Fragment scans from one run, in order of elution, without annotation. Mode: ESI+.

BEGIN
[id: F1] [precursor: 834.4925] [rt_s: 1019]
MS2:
107.051/6%
173.096/10%
223.148/9%
235.145/8%
239.238/6%
251.146/17%
263.145/31%
265.159/32%
275.145/13%
281.154/9%
283.171/6%
293.154/100%
294.159/25%
311.166/29%
312.170/7%
313.218/17%
353.174/36%
354.179/7%
367.189/26%
368.198/9%
385.146/7%
427.212/14%
593.358/7%
623.379/24%
624.371/9%
683.395/20%
697.410/8%
757.432/27%
END

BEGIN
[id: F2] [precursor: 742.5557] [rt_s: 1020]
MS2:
205.088/7%
223.097/4%
233.082/5%
251.093/82%
252.096/13%
269.104/100%
270.107/15%
308.151/13%
309.153/6%
311.112/7%
329.126/4%
363.216/3%
381.227/42%
382.230/11%
423.237/3%
441.248/9%
442.251/2%
493.351/12%
494.356/4%
550.405/2%
551.409/3%
553.373/15%
554.377/6%
665.499/8%
666.510/5%
END

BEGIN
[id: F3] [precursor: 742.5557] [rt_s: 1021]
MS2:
205.088/6%
223.098/3%
233.083/6%
251.093/84%
252.096/12%
269.103/100%
270.107/15%
271.108/2%
308.150/10%
309.154/5%
311.113/7%
329.124/4%
363.217/3%
381.227/41%
382.231/10%
423.238/4%
441.248/10%
442.248/2%
493.351/12%
494.355/4%
551.412/2%
553.372/21%
554.376/7%
665.496/7%
666.505/5%
END

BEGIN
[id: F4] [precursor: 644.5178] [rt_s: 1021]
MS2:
149.061/2%
167.072/3%
181.051/3%
193.051/6%
195.067/9%
209.082/3%
211.061/14%
212.068/2%
213.078/100%
214.081/10%
231.088/32%
232.090/4%
253.072/19%
254.076/4%
271.082/4%
309.134/6%
325.201/3%
327.143/5%
343.211/25%
344.217/4%
383.206/3%
439.268/3%
455.335/14%
456.339/5%
567.462/3%
END

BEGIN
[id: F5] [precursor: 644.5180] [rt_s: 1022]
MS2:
149.060/3%
167.072/3%
177.057/2%
193.050/5%
195.067/8%
211.061/24%
212.065/3%
213.078/100%
214.081/10%
231.088/34%
232.092/4%
253.073/9%
254.073/2%
271.084/2%
309.133/3%
325.202/3%
327.146/2%
343.212/23%
344.218/4%
383.208/4%
455.336/14%
456.336/4%
567.462/2%
END

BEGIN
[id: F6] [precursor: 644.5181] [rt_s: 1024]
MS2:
121.064/4%
137.062/4%
149.061/3%
165.056/5%
167.070/2%
183.067/5%
193.051/6%
195.066/7%
211.062/100%
212.066/14%
213.077/81%
214.081/8%
229.073/4%
231.088/24%
232.091/3%
235.062/2%
253.072/11%
271.082/4%
309.135/4%
323.186/6%
325.201/4%
341.195/4%
343.213/20%
344.217/4%
383.206/6%
453.321/4%
455.336/12%
456.341/4%
END

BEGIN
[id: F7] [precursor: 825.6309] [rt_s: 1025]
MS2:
306.172/3%
316.157/3%
332.150/5%
334.166/37%
335.170/8%
350.160/8%
352.177/100%
353.179/17%
354.183/2%
374.160/3%
392.172/6%
394.188/3%
412.196/3%
446.291/2%
448.235/8%
449.237/3%
462.284/4%
464.301/31%
465.303/9%
524.320/7%
525.330/2%
576.424/7%
577.428/2%
634.425/3%
636.445/12%
637.445/4%
748.569/6%
825.619/10%
END

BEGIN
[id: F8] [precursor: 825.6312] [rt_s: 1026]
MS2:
306.171/3%
316.159/3%
332.149/4%
334.166/34%
335.169/6%
350.163/5%
352.177/100%
353.179/20%
374.162/4%
392.171/4%
394.188/3%
412.197/3%
448.232/7%
462.285/3%
464.300/28%
465.304/9%
524.324/7%
576.425/6%
634.430/2%
636.448/11%
637.453/3%
748.573/5%
749.572/3%
END

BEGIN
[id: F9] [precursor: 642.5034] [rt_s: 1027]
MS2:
137.059/2%
165.057/5%
183.067/3%
193.052/8%
211.062/100%
212.066/10%
213.077/8%
229.073/12%
235.060/3%
253.072/18%
254.076/3%
271.083/3%
309.134/9%
323.187/14%
324.189/3%
327.144/4%
341.197/13%
342.201/2%
383.206/6%
439.272/3%
453.322/18%
454.325/5%
455.333/2%
495.331/2%
END

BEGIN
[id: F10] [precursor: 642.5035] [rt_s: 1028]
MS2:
137.061/3%
163.077/3%
165.057/5%
183.068/3%
193.052/7%
209.081/3%
211.062/100%
212.066/11%
213.077/9%
229.072/17%
235.062/6%
253.073/28%
254.077/3%
268.121/5%
269.123/3%
309.134/12%
310.140/3%
323.187/11%
324.192/3%
327.146/6%
341.197/16%
342.202/3%
343.207/2%
383.206/4%
439.270/3%
453.322/17%
454.324/5%
455.333/2%
END

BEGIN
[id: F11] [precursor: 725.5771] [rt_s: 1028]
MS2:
208.134/4%
250.146/41%
251.150/7%
267.174/2%
294.136/100%
294.184/3%
295.139/17%
295.167/8%
296.138/2%
312.146/29%
313.148/5%
313.182/4%
406.259/8%
424.270/14%
425.272/4%
512.359/6%
536.392/15%
537.398/6%
648.520/2%
END

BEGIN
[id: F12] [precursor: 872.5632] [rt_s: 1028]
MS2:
173.099/11%
221.137/7%
247.149/7%
261.129/20%
263.144/18%
279.142/9%
281.154/7%
291.140/40%
309.150/33%
313.094/22%
335.164/7%
349.181/7%
369.160/16%
543.384/18%
545.404/10%
573.394/100%
574.394/34%
575.398/10%
591.407/14%
633.420/7%
647.430/20%
648.434/12%
661.443/35%
662.448/16%
690.635/8%
735.479/12%
736.487/7%
795.498/13%
END

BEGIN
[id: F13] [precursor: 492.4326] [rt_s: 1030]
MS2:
171.016/7%
223.118/4%
239.112/4%
457.389/9%
474.419/3%
475.401/100%
476.402/47%
477.401/13%
478.404/2%
492.431/2%
END

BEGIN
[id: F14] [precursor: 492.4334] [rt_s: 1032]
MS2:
171.018/5%
223.119/2%
457.392/5%
458.394/2%
474.415/4%
475.401/100%
476.403/46%
477.398/15%
END

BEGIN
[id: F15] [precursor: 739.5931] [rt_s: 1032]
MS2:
181.052/2%
251.093/36%
269.104/100%
290.140/3%
306.135/6%
308.151/67%
309.154/12%
311.116/12%
324.148/3%
326.162/19%
327.165/3%
348.146/7%
381.228/23%
404.207/4%
420.277/3%
422.219/3%
423.236/3%
438.286/20%
439.291/5%
441.248/3%
478.276/3%
493.353/6%
550.411/13%
551.409/3%
553.374/12%
662.533/3%
665.499/4%
739.584/2%
END

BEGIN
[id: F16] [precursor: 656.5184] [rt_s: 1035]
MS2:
151.077/3%
179.073/4%
197.083/7%
207.068/3%
225.079/100%
226.082/13%
337.203/8%
355.214/4%
467.339/21%
468.342/6%
END

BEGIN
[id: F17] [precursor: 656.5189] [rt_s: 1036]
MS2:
151.077/3%
179.072/4%
197.084/6%
207.068/3%
225.079/100%
226.082/13%
337.203/7%
355.214/4%
467.339/20%
468.340/6%
END

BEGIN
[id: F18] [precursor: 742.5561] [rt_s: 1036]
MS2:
205.088/4%
233.082/3%
251.094/52%
252.098/7%
262.146/3%
269.104/100%
270.108/15%
290.139/4%
308.152/57%
309.155/27%
310.157/4%
311.114/15%
312.117/3%
326.163/12%
327.166/5%
381.230/48%
382.231/10%
423.239/8%
438.288/7%
439.291/5%
441.250/8%
493.355/9%
550.412/5%
551.417/8%
553.373/18%
554.379/6%
665.500/6%
666.510/3%
END

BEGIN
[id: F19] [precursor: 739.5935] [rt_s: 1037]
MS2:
244.136/3%
251.094/11%
262.145/4%
269.104/17%
290.140/5%
306.135/7%
308.152/100%
309.156/19%
311.114/4%
324.147/4%
326.163/22%
327.166/3%
381.230/8%
420.274/7%
436.270/4%
438.288/19%
439.290/5%
550.412/22%
551.416/7%
553.375/4%
662.537/3%
END

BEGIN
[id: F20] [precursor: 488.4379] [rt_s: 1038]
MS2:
71.085/5%
89.023/25%
107.034/5%
113.133/26%
114.137/2%
117.020/9%
135.030/100%
136.033/4%
137.034/2%
191.180/4%
201.150/8%
247.156/31%
248.160/5%
359.281/25%
360.285/6%
409.383/9%
410.387/3%
471.403/17%
472.409/8%
475.399/7%
END

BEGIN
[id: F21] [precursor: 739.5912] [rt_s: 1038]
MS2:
244.136/2%
251.094/7%
262.146/4%
269.103/7%
290.140/5%
306.135/7%
308.152/100%
309.154/18%
311.115/3%
324.144/3%
326.162/15%
327.166/3%
381.229/3%
420.276/10%
421.276/2%
438.286/14%
439.288/3%
480.296/2%
550.410/21%
551.415/7%
553.373/2%
662.533/3%
739.590/2%
END

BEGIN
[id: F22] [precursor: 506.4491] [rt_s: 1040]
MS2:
471.401/7%
472.402/2%
474.406/2%
475.402/3%
489.413/100%
489.468/7%
490.416/44%
491.416/14%
END

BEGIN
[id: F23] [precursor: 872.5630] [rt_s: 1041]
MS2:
173.097/13%
223.149/7%
231.143/6%
247.151/6%
251.143/15%
263.145/32%
265.159/28%
265.255/20%
275.145/6%
281.155/7%
293.153/100%
294.158/16%
311.165/32%
312.167/7%
313.091/32%
351.291/9%
353.174/21%
367.189/18%
369.155/9%
427.211/11%
611.411/7%
631.431/7%
661.441/30%
662.441/9%
721.462/42%
722.467/22%
795.495/23%
796.499/13%
END

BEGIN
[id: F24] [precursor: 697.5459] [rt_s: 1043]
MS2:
110.108/6%
137.132/5%
147.116/6%
161.135/7%
163.149/8%
165.168/7%
167.057/7%
175.149/5%
191.188/5%
203.181/8%
216.183/6%
225.038/6%
239.093/15%
244.216/4%
295.100/14%
296.102/4%
309.134/5%
369.116/13%
370.119/8%
397.382/100%
397.446/5%
398.384/86%
399.395/13%
409.384/8%
423.397/14%
424.396/4%
443.142/4%
681.465/5%
END

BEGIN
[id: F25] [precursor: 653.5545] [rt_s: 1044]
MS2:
161.061/4%
179.071/5%
189.056/2%
192.139/2%
197.082/2%
207.066/10%
225.077/100%
243.088/41%
262.108/7%
264.124/38%
265.126/7%
280.118/9%
281.121/2%
282.134/23%
283.138/4%
337.200/3%
355.211/34%
394.257/6%
467.334/21%
579.459/4%
END

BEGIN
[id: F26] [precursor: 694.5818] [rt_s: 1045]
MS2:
88.081/2%
95.085/3%
109.100/5%
111.118/4%
119.085/2%
121.100/3%
123.118/2%
135.118/5%
147.119/7%
149.136/5%
161.135/9%
191.180/3%
203.178/4%
219.218/3%
243.212/3%
244.216/3%
257.227/5%
275.279/2%
397.382/100%
398.387/31%
399.394/3%
409.382/3%
423.394/4%
END

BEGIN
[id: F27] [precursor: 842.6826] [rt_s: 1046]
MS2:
262.257/2%
280.264/4%
424.378/2%
662.602/11%
663.608/6%
680.615/100%
681.618/50%
682.623/10%
END

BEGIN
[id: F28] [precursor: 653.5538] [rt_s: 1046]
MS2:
161.061/4%
179.071/5%
189.055/3%
192.139/2%
207.066/13%
225.077/100%
243.087/38%
262.108/10%
264.124/22%
265.127/4%
280.118/11%
281.122/3%
282.134/15%
283.136/2%
337.200/3%
355.212/30%
392.241/3%
394.258/2%
467.336/18%
579.459/3%
END

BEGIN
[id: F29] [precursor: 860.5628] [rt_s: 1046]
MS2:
233.133/7%
245.134/6%
247.149/8%
261.128/27%
263.143/22%
273.129/6%
279.138/11%
291.138/42%
292.141/7%
309.148/34%
310.153/9%
349.178/17%
379.188/15%
397.201/7%
427.321/9%
517.366/20%
519.382/10%
547.375/100%
548.379/34%
549.381/7%
565.383/20%
607.400/8%
635.426/74%
636.430/28%
695.450/16%
696.446/8%
723.477/7%
783.495/9%
END

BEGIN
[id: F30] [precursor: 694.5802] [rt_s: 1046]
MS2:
83.085/3%
88.076/3%
93.068/2%
105.073/3%
137.130/3%
147.116/4%
149.132/7%
161.137/5%
175.148/4%
189.162/5%
191.177/3%
193.199/2%
203.177/5%
215.180/3%
231.211/2%
243.214/4%
247.241/2%
257.233/3%
285.254/2%
299.275/2%
315.300/2%
397.381/100%
398.385/28%
399.386/4%
409.383/2%
423.398/2%
694.570/8%
END

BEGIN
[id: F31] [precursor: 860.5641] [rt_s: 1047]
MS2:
233.135/7%
247.150/8%
261.128/28%
263.144/25%
273.130/7%
279.138/8%
291.139/43%
292.143/7%
293.156/8%
309.148/38%
310.151/8%
349.179/21%
379.191/14%
427.320/6%
517.364/18%
519.379/9%
535.378/6%
547.376/100%
548.379/31%
549.382/7%
565.386/19%
566.388/6%
635.427/72%
636.428/31%
695.447/17%
696.452/7%
723.477/11%
783.503/11%
END

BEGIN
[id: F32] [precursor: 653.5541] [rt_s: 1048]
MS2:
113.132/3%
161.060/2%
163.112/2%
179.071/2%
190.123/4%
192.140/10%
207.066/8%
225.077/78%
236.129/4%
243.087/26%
262.107/15%
263.112/3%
264.124/100%
265.127/15%
280.118/16%
281.121/3%
282.134/69%
283.137/11%
337.201/9%
355.211/22%
392.244/4%
394.257/14%
395.262/3%
467.334/16%
504.369/2%
506.381/3%
579.459/3%
END

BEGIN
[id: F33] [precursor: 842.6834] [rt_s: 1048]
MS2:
263.239/2%
280.269/2%
346.163/3%
347.170/3%
348.170/3%
351.138/2%
364.178/3%
365.181/7%
366.182/4%
369.147/2%
478.301/4%
481.277/4%
565.293/3%
662.607/9%
663.606/4%
680.614/100%
680.704/4%
681.619/40%
682.615/7%
END

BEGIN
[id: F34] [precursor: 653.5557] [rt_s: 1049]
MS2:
113.132/2%
190.123/5%
192.139/9%
207.066/5%
225.077/51%
236.128/3%
243.087/11%
262.108/7%
264.124/100%
265.127/17%
280.118/7%
282.134/72%
283.138/12%
337.200/15%
355.211/13%
392.243/2%
394.258/16%
395.262/4%
467.334/13%
506.382/4%
579.459/3%
END

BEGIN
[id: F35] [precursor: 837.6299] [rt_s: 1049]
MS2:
318.173/3%
328.155/2%
346.165/52%
347.168/10%
364.175/100%
365.177/23%
406.186/7%
424.195/5%
476.298/42%
477.302/14%
518.307/2%
536.319/12%
537.325/3%
588.422/7%
589.426/3%
648.439/16%
649.450/5%
760.568/7%
761.576/6%
END

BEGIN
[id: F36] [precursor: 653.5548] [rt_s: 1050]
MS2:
179.072/3%
190.123/3%
192.140/8%
207.065/7%
225.077/72%
236.132/3%
243.087/18%
262.109/4%
264.124/100%
265.127/17%
280.118/7%
282.134/67%
283.137/10%
337.201/20%
355.212/20%
394.257/17%
395.263/4%
467.336/18%
506.382/3%
579.456/3%
END

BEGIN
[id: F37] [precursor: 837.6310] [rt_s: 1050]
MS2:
300.159/3%
318.169/3%
346.165/58%
347.168/9%
364.176/100%
365.179/22%
406.185/8%
424.194/5%
476.299/41%
477.302/12%
518.311/2%
536.319/11%
537.328/4%
588.422/7%
589.425/3%
648.441/14%
649.449/7%
760.568/7%
761.580/5%
END

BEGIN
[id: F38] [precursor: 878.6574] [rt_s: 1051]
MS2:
107.050/40%
141.053/24%
145.033/23%
149.129/34%
159.075/22%
173.098/21%
205.193/31%
235.148/36%
245.224/31%
246.206/22%
248.116/28%
263.142/69%
263.208/22%
265.150/53%
266.164/28%
269.085/22%
293.155/92%
294.153/100%
313.183/23%
354.171/49%
382.212/32%
383.210/24%
434.191/25%
451.470/22%
621.364/34%
819.461/26%
821.638/23%
864.201/26%
END

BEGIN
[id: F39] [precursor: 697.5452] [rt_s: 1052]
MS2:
83.081/11%
93.069/11%
95.086/14%
105.036/19%
109.104/15%
126.055/10%
147.116/10%
148.125/10%
149.131/20%
189.167/15%
191.180/30%
201.165/10%
203.179/17%
206.205/10%
233.182/13%
259.243/18%
307.120/12%
309.130/11%
397.381/100%
398.383/64%
399.396/17%
423.394/11%
425.382/32%
426.383/10%
435.205/14%
441.368/10%
695.579/43%
697.546/29%
END

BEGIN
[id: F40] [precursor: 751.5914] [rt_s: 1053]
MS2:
256.135/3%
274.145/2%
292.155/2%
302.138/5%
313.179/5%
320.149/100%
321.153/18%
322.155/3%
338.160/39%
339.163/7%
432.271/5%
450.283/39%
451.286/11%
562.407/24%
563.413/8%
674.531/7%
675.529/3%
751.582/5%
END

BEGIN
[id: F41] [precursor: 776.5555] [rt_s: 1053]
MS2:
151.112/6%
225.128/2%
237.129/2%
253.125/2%
267.176/11%
277.160/5%
285.183/3%
295.170/30%
296.173/5%
313.181/100%
314.184/23%
315.188/3%
463.286/2%
END

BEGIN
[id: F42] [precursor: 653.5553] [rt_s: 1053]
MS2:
113.131/2%
190.126/2%
192.139/7%
207.066/5%
225.077/23%
236.127/2%
243.087/8%
253.071/2%
262.109/5%
264.124/100%
265.127/15%
280.118/4%
282.134/67%
283.138/11%
337.200/14%
355.212/8%
394.257/11%
395.264/3%
467.333/12%
506.380/2%
END

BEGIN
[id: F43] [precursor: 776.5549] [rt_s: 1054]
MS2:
151.113/6%
249.164/2%
253.122/3%
255.138/2%
267.175/9%
277.160/4%
285.184/3%
295.170/25%
296.173/4%
313.181/100%
314.184/21%
315.187/2%
463.282/3%
573.390/2%
575.410/2%
END

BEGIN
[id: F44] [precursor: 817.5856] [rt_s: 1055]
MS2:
88.073/10%
102.090/20%
110.107/12%
133.106/10%
149.134/9%
151.115/10%
163.153/10%
191.180/26%
203.177/19%
205.191/10%
217.196/18%
242.285/9%
243.218/9%
309.110/9%
317.226/11%
345.214/22%
346.223/9%
389.211/100%
407.206/20%
407.222/40%
407.232/29%
409.098/9%
409.388/29%
410.403/13%
501.333/26%
519.344/24%
631.460/19%
769.674/28%
END

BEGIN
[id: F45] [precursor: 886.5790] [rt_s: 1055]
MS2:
173.097/6%
221.135/7%
247.148/6%
249.129/7%
261.128/24%
263.145/12%
273.129/7%
279.137/9%
291.139/34%
309.148/27%
349.181/15%
379.190/10%
453.334/9%
543.383/16%
545.401/7%
555.385/6%
561.388/7%
573.392/100%
574.394/36%
591.404/14%
592.406/8%
633.419/7%
661.442/64%
662.447/26%
721.460/16%
722.466/8%
749.497/10%
809.519/10%
END

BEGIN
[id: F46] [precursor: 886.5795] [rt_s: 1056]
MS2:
219.116/7%
247.151/7%
249.129/8%
261.127/24%
263.144/24%
273.126/8%
279.139/7%
291.139/34%
292.140/8%
293.153/11%
309.149/31%
349.179/21%
379.193/11%
543.379/14%
545.396/13%
573.391/100%
574.398/34%
591.398/15%
592.403/8%
633.413/8%
661.444/64%
662.447/29%
663.454/6%
721.466/13%
722.463/7%
749.496/14%
750.505/9%
809.513/10%
END

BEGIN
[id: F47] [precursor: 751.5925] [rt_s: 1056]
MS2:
256.135/3%
274.145/4%
302.139/6%
320.151/100%
321.153/18%
322.155/2%
338.160/32%
339.162/5%
432.273/6%
450.284/33%
451.288/9%
562.408/17%
563.412/7%
674.532/5%
675.536/2%
END

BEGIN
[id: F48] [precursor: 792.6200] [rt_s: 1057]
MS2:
88.076/36%
102.088/13%
137.061/12%
151.114/25%
153.136/22%
162.136/13%
163.148/12%
177.164/20%
186.168/13%
217.197/19%
248.091/12%
268.215/14%
299.288/12%
313.183/14%
321.150/13%
405.836/12%
409.384/100%
410.384/14%
423.396/25%
433.131/13%
450.859/14%
462.823/16%
489.163/13%
656.266/12%
705.509/12%
745.584/40%
786.999/12%
790.654/14%
END

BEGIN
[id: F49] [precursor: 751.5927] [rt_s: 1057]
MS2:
256.134/3%
274.145/4%
292.156/2%
302.140/5%
320.150/100%
321.154/19%
338.160/30%
339.163/5%
432.274/4%
450.285/29%
451.289/9%
562.409/19%
563.411/6%
674.533/5%
END

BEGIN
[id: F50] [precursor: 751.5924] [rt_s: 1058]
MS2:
256.134/2%
274.145/4%
302.140/5%
320.151/100%
321.154/18%
338.160/26%
339.164/4%
432.276/6%
450.285/26%
451.288/7%
562.409/19%
563.412/7%
674.535/4%
751.584/3%
END

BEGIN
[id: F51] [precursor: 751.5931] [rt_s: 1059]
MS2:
256.135/3%
274.145/4%
292.155/2%
302.142/5%
320.151/100%
321.154/21%
322.156/2%
338.161/25%
339.162/5%
432.273/7%
433.278/2%
450.285/24%
451.288/7%
562.409/22%
563.412/9%
674.533/4%
END

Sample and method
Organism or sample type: Euphorbia myrsinites
Mass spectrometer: Maxis II q-TOF
Preparation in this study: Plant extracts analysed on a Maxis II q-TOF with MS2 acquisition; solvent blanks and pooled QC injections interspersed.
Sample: material: stem
Title: Various plant parts
Tags: Euphorbia, LC-MS
Repository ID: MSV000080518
